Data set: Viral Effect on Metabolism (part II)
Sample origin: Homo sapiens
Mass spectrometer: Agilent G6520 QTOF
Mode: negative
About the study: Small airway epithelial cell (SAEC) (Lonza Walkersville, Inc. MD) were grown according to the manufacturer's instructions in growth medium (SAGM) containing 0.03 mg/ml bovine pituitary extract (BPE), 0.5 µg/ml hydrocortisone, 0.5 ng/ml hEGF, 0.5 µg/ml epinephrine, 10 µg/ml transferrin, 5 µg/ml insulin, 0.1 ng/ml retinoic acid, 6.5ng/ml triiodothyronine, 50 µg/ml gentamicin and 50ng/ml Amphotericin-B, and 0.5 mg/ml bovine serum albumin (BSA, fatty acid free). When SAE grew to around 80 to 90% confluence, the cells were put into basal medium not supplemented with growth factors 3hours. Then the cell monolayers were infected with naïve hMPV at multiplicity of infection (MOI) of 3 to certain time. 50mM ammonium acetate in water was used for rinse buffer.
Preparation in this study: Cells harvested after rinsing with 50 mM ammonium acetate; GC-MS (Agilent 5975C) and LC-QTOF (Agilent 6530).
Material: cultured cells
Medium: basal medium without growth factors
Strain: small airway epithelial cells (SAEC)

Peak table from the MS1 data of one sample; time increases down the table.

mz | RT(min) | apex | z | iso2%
263.041 | 15.44 | 1.2e3 | - | -
274.055 | 15.44 | 1.1e3 | - | -
423.277 | 15.44 | 1.0e3 | - | -
271.013 | 15.44 | 9.5e2 | - | -
156.948 | 15.46 | 1.2e3 | - | -
130.993 | 15.49 | 3.0e3 | - | -
129.091 | 15.49 | 1.0e3 | - | -
129.020 | 15.52 | 3.1e3 | - | -
613.140 | 15.52 | 2.3e3 | 1 | -
173.081 | 15.52 | 1.5e3 | - | -
145.049 | 15.52 | 1.0e3 | - | -
460.306 | 15.52 | 9.9e2 | - | -
187.097 | 15.57 | 2.3e3 | - | -
285.042 | 15.57 | 1.8e3 | - | -
154.991 | 15.59 | 3.0e3 | - | -
300.049 | 15.59 | 2.0e3 | - | -
176.981 | 15.59 | 1.2e3 | - | -
152.046 | 15.61 | 2.3e3 | - | -
170.973 | 15.61 | 1.1e3 | - | -
154.085 | 15.62 | 9.6e2 | - | -
115.075 | 15.64 | 1.4e3 | - | -
236.989 | 15.66 | 1.5e3 | - | -
211.999 | 15.66 | 1.5e3 | - | -
215.037 | 15.66 | 1.1e3 | - | -
227.974 | 15.66 | 9.8e2 | - | -
404.234 | 15.66 | 9.2e2 | - | -
190.017 | 15.67 | 2.2e3 | - | -
68.051 | 15.69 | 2.3e3 | - | -
474.284 | 15.69 | 1.1e3 | - | -
285.099 | 15.71 | 2.9e3 | - | -
249.019 | 15.71 | 2.8e3 | - | -
365.230 | 15.71 | 1.6e3 | - | -
241.217 | 15.71 | 1.1e3 | - | -
235.179 | 15.72 | 1.3e3 | - | -
156.955 | 15.72 | 1.2e3 | - | -
385.093 | 15.72 | 1.0e3 | - | -
378.099 | 15.72 | 1.0e3 | - | -
650.036 | 15.74 | 2.5e3 | 1 | -
302.533 | 15.74 | 2.4e3 | - | -
180.989 | 15.74 | 9.5e2 | - | -
253.070 | 15.74 | 9.5e2 | - | -
199.170 | 15.76 | 1.0e3 | - | -
666.010 | 15.77 | 2.2e3 | 1 | -
489.285 | 15.77 | 1.4e3 | - | -
563.067 | 15.77 | 1.3e3 | - | -
263.039 | 15.77 | 1.2e3 | - | -
418.253 | 15.77 | 1.2e3 | - | -
319.045 | 15.81 | 1.1e3 | - | -
230.992 | 15.81 | 1.0e3 | - | -
193.982 | 15.82 | 1.9e3 | - | -
304.172 | 15.82 | 1.0e3 | - | -
172.002 | 15.82 | 1.0e3 | - | -
247.050 | 15.84 | 2.9e3 | - | -
264.040 | 15.84 | 2.7e3 | - | -
609.011 | 15.84 | 2.3e3 | - | -
531.091 | 15.84 | 1.1e3 | - | -
287.023 | 15.84 | 9.5e2 | - | -
145.016 | 15.86 | 2.1e3 | - | -
624.983 | 15.86 | 2.0e3 | - | -
525.070 | 15.86 | 1.7e3 | - | -
280.990 | 15.86 | 1.0e3 | - | -
323.025 | 15.86 | 9.3e2 | - | -
267.044 | 15.86 | 9.2e2 | - | -
535.036 | 15.87 | 2.4e3 | 1 | -
171.065 | 15.87 | 1.9e3 | - | -
237.092 | 15.87 | 1.4e3 | - | -
784.149 | 15.87 | 1.3e3 | 1 | -
522.039 | 15.87 | 1.0e3 | - | -
363.009 | 15.89 | 1.2e3 | - | -
356.987 | 15.89 | 1.1e3 | - | -
78.960 | 15.89 | 1.1e3 | - | -
384.983 | 15.89 | 1.1e3 | - | -
330.985 | 15.89 | 9.9e2 | - | -
174.957 | 15.91 | 1.8e3 | - | -
134.917 | 15.91 | 1.4e3 | - | -
356.992 | 15.91 | 1.3e3 | - | -
519.051 | 15.91 | 9.6e2 | - | -
706.994 | 15.91 | 9.4e2 | - | -
118.942 | 15.92 | 2.8e3 | - | -
138.979 | 15.92 | 2.7e3 | - | -
489.280 | 15.92 | 1.5e3 | - | -
160.962 | 15.92 | 1.1e3 | - | -
325.018 | 15.94 | 1.1e3 | - | -
288.950 | 15.96 | 1.8e3 | - | -
270.938 | 15.96 | 1.2e3 | - | -
664.115 | 15.97 | 1.2e3 | - | -
583.348 | 15.97 | 1.1e3 | - | -
176.930 | 15.97 | 9.7e2 | - | -
256.236 | 15.99 | 2.6e3 | - | -
130.994 | 15.99 | 1.2e3 | - | -
463.034 | 16.01 | 1.0e3 | - | -
198.953 | 16.01 | 1.0e3 | - | -
447.061 | 16.02 | 2.3e3 | - | -
344.028 | 16.02 | 1.4e3 | - | -
247.058 | 16.07 | 2.5e3 | - | -
304.169 | 16.07 | 1.1e3 | - | -
237.090 | 16.07 | 1.0e3 | - | -
258.921 | 16.09 | 1.9e3 | - | -
263.036 | 16.09 | 1.5e3 | - | -
275.096 | 16.09 | 1.4e3 | - | -
459.310 | 16.11 | 2.1e3 | - | -
463.296 | 16.14 | 1.6e3 | - | -
345.010 | 16.14 | 1.4e3 | - | -
609.358 | 16.14 | 1.0e3 | - | -
198.959 | 16.16 | 9.4e2 | - | -
297.200 | 16.16 | 9.2e2 | - | -
365.233 | 16.17 | 1.3e3 | - | -
329.029 | 16.17 | 9.4e2 | - | -
390.018 | 16.19 | 1.5e3 | - | -
211.000 | 16.19 | 1.3e3 | - | -
405.996 | 16.21 | 1.6e3 | - | -
424.032 | 16.21 | 1.1e3 | - | -
134.047 | 16.22 | 2.6e3 | - | -
693.116 | 16.22 | 2.2e3 | 1 | -
715.097 | 16.22 | 9.8e2 | - | -
512.080 | 16.26 | 3.0e3 | 1 | -
534.061 | 16.26 | 2.4e3 | - | -
474.289 | 16.26 | 9.6e2 | - | -
550.038 | 16.27 | 1.1e3 | - | -
369.007 | 16.29 | 2.4e3 | - | -
226.993 | 16.29 | 2.1e3 | 1 | -
242.967 | 16.31 | 2.9e3 | - | -
132.997 | 16.34 | 1.1e3 | - | -
624.406 | 16.34 | 9.5e2 | - | -
78.044 | 16.36 | 3.0e3 | - | -
489.276 | 16.37 | 1.4e3 | - | -
308.942 | 16.37 | 1.2e3 | - | -
365.236 | 16.37 | 1.1e3 | - | -
210.914 | 16.44 | 1.4e3 | - | -
475.305 | 16.44 | 9.5e2 | - | -
461.288 | 16.46 | 1.5e3 | 1 | 84
174.958 | 16.46 | 1.3e3 | - | -
409.278 | 16.46 | 9.2e2 | - | -
588.073 | 16.47 | 2.5e3 | 1 | -
489.285 | 16.47 | 1.2e3 | - | -
626.049 | 16.49 | 1.4e3 | - | -
583.351 | 16.49 | 1.3e3 | - | -
255.026 | 16.49 | 1.2e3 | - | -
583.340 | 16.51 | 1.0e3 | - | -
406.248 | 16.51 | 9.7e2 | - | -
477.330 | 16.51 | 9.2e2 | - | -
347.211 | 16.56 | 1.1e3 | - | -
133.000 | 16.56 | 1.0e3 | - | -
230.990 | 16.57 | 1.0e3 | - | -
176.982 | 16.59 | 1.2e3 | - | -
318.261 | 16.62 | 1.5e3 | 1 | -
365.232 | 16.62 | 1.4e3 | - | -
176.931 | 16.62 | 1.1e3 | - | -
192.069 | 16.64 | 9.4e2 | - | -
505.257 | 16.69 | 1.3e3 | - | -
531.271 | 16.72 | 1.4e3 | - | -
209.069 | 16.72 | 1.2e3 | - | -
196.928 | 16.72 | 1.2e3 | - | -
158.943 | 16.72 | 9.9e2 | - | -
216.925 | 16.74 | 1.5e3 | - | -
176.935 | 16.74 | 1.0e3 | - | -
391.253 | 16.76 | 1.2e3 | - | -
295.001 | 16.76 | 1.1e3 | - | -
134.927 | 16.76 | 1.0e3 | - | -
137.026 | 16.76 | 9.4e2 | - | -
291.029 | 16.77 | 1.4e3 | - | -
118.952 | 16.79 | 2.1e3 | - | -
317.059 | 16.79 | 1.6e3 | - | -
234.912 | 16.79 | 1.3e3 | - | -
305.064 | 16.81 | 2.1e3 | - | -
649.100 | 16.82 | 1.7e3 | 1 | 27
365.224 | 16.82 | 1.4e3 | - | -
634.122 | 16.84 | 1.1e3 | - | -
489.283 | 16.86 | 1.2e3 | - | -
237.093 | 16.86 | 1.2e3 | - | -
227.202 | 16.87 | 1.3e3 | - | -
280.983 | 16.87 | 1.0e3 | - | -
291.033 | 16.87 | 1.0e3 | - | -
609.352 | 16.89 | 1.2e3 | - | -
241.215 | 16.89 | 9.9e2 | - | -
132.997 | 16.91 | 1.2e3 | - | -
435.287 | 16.92 | 2.2e3 | - | -
230.988 | 16.94 | 1.1e3 | - | -
210.919 | 16.96 | 1.0e3 | - | -
375.179 | 16.96 | 9.8e2 | - | -
220.888 | 16.97 | 2.0e3 | - | -
489.274 | 16.97 | 1.7e3 | - | -
210.915 | 16.97 | 1.5e3 | - | -
475.298 | 16.99 | 1.3e3 | - | -
199.170 | 16.99 | 9.3e2 | - | -
249.018 | 17.01 | 2.6e3 | - | -
188.940 | 17.01 | 2.2e3 | - | -
275.107 | 17.01 | 1.0e3 | - | -
432.265 | 17.02 | 1.3e3 | - | -
241.217 | 17.02 | 1.3e3 | - | -
297.199 | 17.02 | 1.2e3 | - | -
292.892 | 17.02 | 1.0e3 | - | -
249.020 | 17.09 | 2.4e3 | - | -
384.031 | 17.09 | 2.1e3 | - | -
253.070 | 17.09 | 1.0e3 | - | -
449.289 | 17.11 | 3.1e3 | - | -
363.051 | 17.11 | 1.8e3 | - | -
156.948 | 17.11 | 1.5e3 | - | -
400.007 | 17.11 | 1.2e3 | - | -
304.169 | 17.11 | 1.1e3 | - | -
